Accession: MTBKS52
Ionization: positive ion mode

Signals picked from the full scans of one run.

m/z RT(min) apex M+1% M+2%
145.936 3.86 1.7e1 - -
115.967 3.86 1.4e1 - -
1185.282 3.87 1.6e1 - -
676.079 3.87 1.4e1 - -
461.114 3.87 1.1e1 - -
607.600 3.88 3.8e1 - -
338.546 3.88 3.8e1 - -
318.036 3.88 2.4e1 - -
586.515 3.89 1.4e1 - -
732.052 3.89 1.0e1 - -
1199.227 3.90 3.8e1 - -
1168.285 3.90 2.7e1 - -
618.070 3.91 4.3e1 - -
548.146 3.91 3.7e1 - -
341.142 3.91 2.8e1 - -
328.036 3.92 1.8e1 - -
593.116 3.92 1.7e1 - -
141.960 3.92 3.4e1 - -
773.204 3.92 1.2e1 - -
407.179 3.93 1.4e1 - -
177.055 3.93 1.2e1 - -
524.149 3.94 2.3e1 - -
111.986 3.94 1.7e1 - -
645.146 3.94 1.5e1 - -
149.023 3.94 1.0e1 - -
545.038 3.95 4.4e1 - -
663.072 3.95 2.2e1 - -
1223.314 3.95 2.1e1 - -
754.075 3.95 2.1e1 - -
1832.457 3.95 1.5e1 - -
710.082 3.95 1.2e1 - -
333.533 3.95 1.2e1 - -
447.094 3.96 2.6e1 - -
635.136 3.96 2.5e1 - -
215.127 3.97 1.1e1 - -
640.277 3.98 2.6e1 58 -
112.959 3.99 1.3e1 - -
171.993 4.00 1.2e1 - -
371.149 4.00 1.0e1 - -
291.177 4.01 3.3e1 - -
